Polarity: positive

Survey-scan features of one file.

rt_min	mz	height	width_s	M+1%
10.65	69.994	4.0e3	3	-
10.65	100.510	3.9e3	6	-
10.65	252.971	2.8e3	3	-
10.66	111.984	1.8e4	18	-
10.66	68.994	1.1e4	19	-
10.66	278.891	1.1e4	3	-
10.66	186.955	9.8e3	7	-
10.66	136.463	4.2e3	9	-
10.66	99.986	3.5e3	4	-
10.66	293.854	3.4e3	4	-
10.66	195.994	2.8e3	4	-
10.66	156.041	7.9e3	11	17
10.66	166.098	3.0e3	3	-
10.66	211.953	2.9e3	15	-
10.66	188.918	2.9e3	7	-
10.67	288.920	8.8e3	5	-
10.67	127.458	3.0e3	7	-
10.67	250.893	2.7e3	8	-
10.67	118.065	1.3e4	11	-
10.67	217.955	3.2e3	5	-
10.68	258.887	1.2e4	32	-
10.68	149.957	7.6e3	7	-
10.68	331.841	7.6e3	8	-
10.68	189.961	5.1e3	7	-
10.68	154.005	4.6e3	14	-
10.68	176.972	7.9e3	13	-
10.68	89.941	5.0e3	14	-
10.68	256.951	4.4e3	8	-
10.68	129.068	3.3e3	7	-
10.69	392.815	1.2e4	7	-
10.69	82.014	7.5e3	14	-
10.69	73.532	5.1e3	11	-
10.69	257.975	4.3e3	10	-
10.69	132.963	2.7e3	3	-
10.69	123.040	1.6e4	15	-
10.70	244.946	5.1e3	11	-
10.70	56.967	4.5e3	12	-
10.70	209.944	3.7e3	15	-
10.70	203.917	3.1e3	14	-
10.70	167.013	2.1e4	17	-
10.70	297.875	9.8e3	11	-
10.70	315.879	3.5e3	9	-
10.70	216.950	3.2e3	4	-
10.71	231.907	5.7e3	4	-
10.71	325.870	4.5e3	10	-
10.71	167.549	4.3e3	17	-
10.71	272.933	7.7e3	9	-
10.71	278.894	5.8e3	5	-
10.71	273.955	5.4e3	6	-
10.71	226.955	3.7e3	4	-
10.71	278.027	3.1e3	13	-
10.72	236.939	1.1e4	20	-
10.72	257.979	4.2e3	2	-
10.72	261.895	3.8e3	1	-
10.72	176.555	3.6e3	20	-
10.73	237.910	6.0e3	4	-
10.73	372.872	4.0e3	6	-
10.73	290.945	3.0e3	11	-
10.73	231.904	5.1e3	2	-
10.74	148.977	6.6e3	14	-
10.74	168.024	4.1e3	16	-
10.74	338.901	3.0e3	19	-
10.74	255.010	2.7e3	12	-
10.75	171.993	1.7e4	19	-
10.75	226.952	3.5e3	3	-
10.75	372.867	3.0e3	9	-
10.78	241.881	3.4e3	2	-
10.79	226.955	3.3e3	3	-
10.79	363.896	3.4e3	15	-
10.79	322.871	3.3e3	17	-
10.80	279.913	3.3e3	6	-
10.80	302.926	7.6e3	19	-
10.80	340.881	2.9e3	12	-
10.81	275.892	6.0e3	2	-
10.82	199.976	4.6e3	11	-
10.83	218.974	1.3e4	21	-
10.83	294.866	2.6e3	29	-
10.84	279.910	3.5e3	7	-
10.85	218.977	1.2e4	3	-
10.85	407.829	2.7e3	6	-
10.85	98.513	7.0e3	23	-
10.85	158.482	2.9e3	23	-
10.85	266.882	2.9e3	3	-
10.86	248.904	5.5e3	4	-
10.86	288.920	3.4e3	10	-
10.86	231.901	3.1e3	2	-
10.86	210.936	3.3e3	21	-
10.86	186.959	2.9e3	2	-
10.87	252.971	3.4e3	10	-
10.88	236.942	8.4e3	3	-
10.88	175.535	3.8e3	25	-
10.90	276.895	9.7e3	19	-
10.90	259.892	8.1e3	3	-
10.90	136.951	2.9e3	12	-
10.91	318.898	8.7e3	25	-
10.91	145.956	5.3e3	34	-
10.92	246.861	3.4e3	4	-
10.92	272.933	3.3e3	4	-
10.92	407.828	2.8e3	15	-
10.93	157.464	3.3e3	17	-
10.94	336.909	4.1e3	21	-
10.94	111.971	1.3e4	4	-
10.95	234.946	7.5e3	14	-
10.95	246.864	3.5e3	2	-
10.95	279.913	3.1e3	2	-
10.95	261.898	5.7e3	20	-
10.95	202.998	3.6e3	22	-
10.96	152.996	3.6e3	30	-
10.96	114.965	1.1e4	41	-
10.96	259.895	9.4e3	20	-
10.96	323.879	5.1e3	34	-
10.96	295.880	4.3e3	23	-
10.97	72.937	4.1e3	51	-
10.97	231.904	3.5e3	4	-
10.98	276.895	9.0e3	3	-
10.98	334.870	6.9e3	21	-
10.98	155.990	4.8e3	9	-
10.99	277.870	4.9e3	3	-
11.00	166.470	4.2e3	27	-
11.00	88.952	2.1e4	1	-
11.00	198.940	1.5e4	2	-
11.00	77.038	1.1e4	1	-
11.00	131.086	1.0e4	1	-
11.00	100.112	8.8e3	2	-
11.00	368.847	7.1e3	3	-
11.00	280.095	7.0e3	2	-
11.00	187.929	3.6e3	3	-
11.00	229.140	3.5e3	42	-
11.00	256.951	3.3e3	17	-
11.01	287.888	1.9e4	25	-
11.01	200.995	1.1e4	35	-
11.01	260.925	5.1e3	21	-
11.01	193.927	3.5e3	26	-
11.01	266.882	3.0e3	17	-
11.03	165.984	3.3e3	3	-
11.04	325.914	3.1e3	14	-
11.04	165.044	3.6e3	3	-
11.04	266.878	2.7e3	2	-
11.05	111.969	1.1e4	20	-
11.07	297.868	3.1e3	16	-
11.07	176.970	4.2e3	56	-
11.08	219.896	5.6e3	5	-
11.10	305.900	4.9e3	29	-
11.10	261.898	4.5e3	4	-
11.10	234.946	5.1e3	3	-
11.10	220.166	2.9e3	7	-
11.12	216.086	2.8e3	3	-
11.13	160.986	7.4e3	29	-
11.13	231.904	3.4e3	8	-
11.14	220.169	3.0e3	2	-
11.15	261.895	4.6e3	5	-
11.15	165.982	3.6e3	31	-
11.15	142.967	1.2e4	7	-
11.16	279.910	3.9e3	9	-
11.16	336.904	2.9e3	2	-
11.17	336.911	3.3e3	6	-
11.18	325.915	3.3e3	13	-
11.18	186.954	2.8e3	2	-
11.18	142.972	1.1e4	3	-
11.19	234.946	4.4e3	2	-
11.19	272.933	3.1e3	2	-
11.20	219.899	5.1e3	7	-
11.21	355.041	4.3e3	51	-
11.21	295.879	3.0e3	5	-
11.21	266.878	2.7e3	4	-
11.22	219.896	5.0e3	8	-
11.24	260.922	4.9e3	3	-
11.25	220.166	3.4e3	3	-
11.26	176.554	3.2e3	23	-
11.26	336.904	2.7e3	13	-
11.27	259.895	4.9e3	10	-
11.27	232.930	4.1e3	3	-
11.29	260.922	4.3e3	3	-
11.29	272.933	2.9e3	3	-
11.31	248.897	3.4e3	4	-
11.31	234.949	3.1e3	3	-
11.32	325.915	3.0e3	19	-
11.33	216.086	3.1e3	4	-
11.33	241.979	2.8e3	4	-
11.36	231.907	4.0e3	3	-
11.37	261.898	4.1e3	22	-
11.37	145.001	3.3e3	19	-
11.38	260.925	4.2e3	10	-
11.38	279.907	3.8e3	9	-
11.38	279.092	5.6e3	19	-
11.38	130.015	3.4e3	9	-
11.39	297.876	3.1e3	3	-
11.40	257.975	4.5e3	6	-
11.40	218.974	4.6e3	4	-
11.40	257.979	3.8e3	2	-
11.40	216.086	2.8e3	3	-
11.42	273.951	1.3e4	42	-
11.42	219.896	4.8e3	8	-
11.42	272.933	3.6e3	9	-
11.42	239.966	2.9e3	6	-
11.44	177.952	8.2e3	3	-
11.45	185.115	6.1e3	49	-
11.45	220.023	4.2e3	19	-
11.47	259.895	2.6e3	3	-
11.48	162.007	3.1e3	31	-
